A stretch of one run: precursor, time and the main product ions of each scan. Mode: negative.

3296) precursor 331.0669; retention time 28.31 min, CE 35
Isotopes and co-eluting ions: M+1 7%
# large (> 50 %)
167.9966,313.0809
# medium (15–50 %)
169.0757
# small (≤ 15 %)
125.0307,136.9564,149.9989,151.1065,167.0569,179.1475,181.0019,193.1523,211.0379,223.0786,241.2397,253.0970,285.2052,287.2231

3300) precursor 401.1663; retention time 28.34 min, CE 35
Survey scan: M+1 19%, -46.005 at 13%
# large (> 50 %)
265.1383,355.2655
# medium (15–50 %)
325.1223
# small (≤ 15 %)
209.1061,239.0413,249.2256,253.1880,273.0256,283.1392,291.0115,294.2384,297.2202,315.3677,338.9329,356.8470,383.0676

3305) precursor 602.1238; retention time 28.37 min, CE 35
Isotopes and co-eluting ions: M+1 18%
# large (> 50 %)
362.1053,490.1198
# medium (15–50 %)
376.1231
# small (≤ 15 %)
211.0792,225.0266,323.0623,377.0347,402.0656,418.2146,430.1859,440.0731,447.1982,450.2036,451.2515,472.2305,558.7128,559.3314,584.2758

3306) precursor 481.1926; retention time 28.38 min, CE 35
# large (> 50 %)
361.1316,463.2346
# medium (15–50 %)
363.1507,391.1001,437.1870
# small (≤ 15 %)
179.1399,280.7784,283.1583,301.0000,319.1013,341.1493,350.9936,355.0796,359.0852,371.2964,395.0684,409.0359,460.3725

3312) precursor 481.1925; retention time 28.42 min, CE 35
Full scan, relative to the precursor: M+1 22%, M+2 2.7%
# large (> 50 %)
361.1483
# medium (15–50 %)
257.1664,343.0439,359.3148,363.2290,391.2437,424.3475,437.3120,463.0345
# small (≤ 15 %)
142.8492,179.0223,284.0089,340.9888,349.1949,393.1838,395.0658,413.4176,447.1929

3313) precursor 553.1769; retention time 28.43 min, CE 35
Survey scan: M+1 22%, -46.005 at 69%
# large (> 50 %)
507.2016
# medium (15–50 %)
534.2642,535.1880
# small (≤ 15 %)
179.1633,190.9722,283.1293,343.0796,353.4105,387.8580,391.1950,447.2745,448.9616,455.1855,463.4735,493.2086,504.2947,508.3676,509.2791

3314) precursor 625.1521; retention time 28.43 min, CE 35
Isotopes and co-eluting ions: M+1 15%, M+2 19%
# large (> 50 %)
362.1862,490.1364
# medium (15–50 %)
472.1965,507.2686
# small (≤ 15 %)
211.0287,225.0076,344.2485,360.0613,383.2443,447.0455,449.1992,460.2918,463.1439,474.1339,578.8687,581.1866,582.1831,607.5206

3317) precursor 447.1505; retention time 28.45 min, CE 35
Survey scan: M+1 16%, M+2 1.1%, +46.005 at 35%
# large (> 50 %)
429.1215
# medium (15–50 %)
293.1312
# small (≤ 15 %)
148.9726,191.0851,233.0722,353.2619

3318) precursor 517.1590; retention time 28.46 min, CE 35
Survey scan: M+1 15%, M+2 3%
# large (> 50 %)
499.1707
# medium (15–50 %)
323.2026
# small (≤ 15 %)
157.0710,175.0068,287.1339,305.1803,307.2417,419.1876,421.2122,437.1683,457.1119,463.1493,471.2496,481.1699

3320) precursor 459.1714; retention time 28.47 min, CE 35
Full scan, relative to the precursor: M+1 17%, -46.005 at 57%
# large (> 50 %)
413.1732
# medium (15–50 %)
281.1200,341.0800
# small (≤ 15 %)
179.0023,180.9866,186.1325,201.2354,233.0074,241.2167,259.2472,279.0594,293.1561,338.3022,339.3924,369.2251,398.1764,401.3777,441.0916

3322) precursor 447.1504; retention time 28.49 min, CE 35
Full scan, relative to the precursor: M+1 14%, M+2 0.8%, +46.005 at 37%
# large (> 50 %)
429.2252
# medium (15–50 %)
293.0968
# small (≤ 15 %)
233.1487,353.1899

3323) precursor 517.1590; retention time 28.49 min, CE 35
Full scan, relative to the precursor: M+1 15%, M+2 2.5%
# large (> 50 %)
499.2028
# medium (15–50 %)
323.1902
# small (≤ 15 %)
157.0771,287.1526,289.0688,305.0575,307.2936,419.2969,421.1504,437.2358,457.2570,463.2191,471.2260,481.1594

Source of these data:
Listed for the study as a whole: Petroselinum crispum, blank sample
Acquired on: LTQ-FT (Thermo Fisher Scientific)
Sample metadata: tissue: shoot; treatment: greenhouse grown; cultivar: Paramount; organism: Petroselinum crispum
Dataset: LC-MS analysis of parsley
